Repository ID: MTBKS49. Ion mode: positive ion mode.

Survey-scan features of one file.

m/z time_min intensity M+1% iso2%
186.978 0.09 1.5e2 - -
186.979 0.64 2.0e2 - -
432.855 0.71 1.8e2 30 -
416.879 0.71 1.7e2 - -
398.905 0.73 1.9e2 - -
110.000 0.74 1.0e3 - -
223.988 0.74 6.3e2 - -
112.007 0.74 4.4e2 - -
239.965 0.74 2.7e2 24 -
414.880 0.74 2.4e2 - -
312.918 0.74 2.1e2 - -
557.852 0.74 1.5e2 - -
458.850 0.74 2.0e3 25 24
474.828 0.74 1.7e3 11 13
344.870 0.74 1.3e3 8 7
588.810 0.74 1.1e3 32 31
442.875 0.74 7.7e2 36 39
328.894 0.74 7.4e2 22 24
572.834 0.74 7.3e2 45 41
604.789 0.74 6.0e2 19 -
200.938 0.74 4.9e2 - -
111.011 0.74 4.6e2 - -
718.771 0.74 3.7e2 42 39
702.789 0.74 3.0e2 53 64
556.857 0.74 2.7e2 - -
151.036 0.74 2.1e2 - -
462.847 0.74 1.9e2 - -
592.805 0.74 1.8e2 - -
558.853 0.74 1.7e2 - -
686.811 0.74 1.6e2 69 92
544.840 0.74 1.6e2 - -
734.749 0.74 1.5e2 - -
214.908 0.75 1.8e3 - -
198.931 0.75 1.5e3 - -
125.982 0.75 8.8e2 - -
182.960 0.75 7.5e2 - -
199.940 0.75 5.0e2 - -
183.963 0.75 3.0e2 - -
184.961 0.75 2.9e2 21 -
224.991 0.75 2.4e2 - -
225.987 0.75 2.4e2 21 -
478.826 0.75 2.2e2 - -
218.910 0.75 1.9e2 - -
128.020 0.75 1.9e2 - -
215.923 0.75 1.6e2 - -
146.165 0.77 2.9e2 - -
320.863 0.79 1.5e3 21 40
450.822 0.79 4.2e2 - -
466.801 0.79 3.3e2 - -
382.837 0.79 2.6e2 - -
550.763 0.80 1.0e3 - -
338.841 0.80 6.5e2 - -
552.763 0.80 3.5e2 - -
404.827 0.80 2.6e2 - -
122.923 0.80 1.2e3 - -
504.767 0.80 7.4e2 - -
420.805 0.80 6.1e2 - -
590.729 0.80 2.0e2 - -
139.914 0.82 1.4e3 - -
141.913 0.82 3.1e2 - -
628.701 0.82 1.5e2 - -
240.864 0.83 1.2e3 - -
606.707 0.83 5.9e2 - -
543.720 0.83 5.1e2 - -
505.754 0.83 4.5e2 - -
707.661 0.83 4.5e2 - -
404.803 0.83 3.2e2 - -
545.717 0.83 2.8e2 - -
691.685 0.83 2.5e2 - -
608.706 0.83 2.2e2 - -
792.645 0.83 2.0e2 - -
507.753 0.83 1.8e2 - -
147.076 0.84 1.9e2 - -
104.102 0.85 8.7e2 - -
130.049 0.85 3.4e2 - -
148.060 0.85 3.1e2 - -
219.026 0.85 2.4e2 - -
455.114 0.87 6.6e2 17 -
353.084 0.89 3.2e2 - -
482.029 0.91 1.8e2 - -
381.071 0.91 2.5e3 25 17
365.103 0.91 1.9e2 - -
263.013 0.92 7.4e2 - -
515.967 0.92 2.6e2 - -
544.133 0.92 2.2e2 - -
499.956 0.92 2.0e2 - -
513.966 0.93 6.8e2 - -
346.046 0.94 1.6e2 - -
308.088 0.95 7.2e2 15 8
277.030 0.95 3.9e2 - -
118.086 0.96 1.7e2 - -
396.053 0.98 6.9e2 - -
476.008 0.98 4.5e2 22 26
196.045 0.98 4.2e2 11 13
358.097 0.98 3.7e2 16 16
818.122 0.98 2.6e2 - -
836.092 0.98 2.5e2 38 65
116.070 0.98 2.4e2 - -
398.052 0.98 1.6e2 - -
462.024 0.99 1.6e2 - -
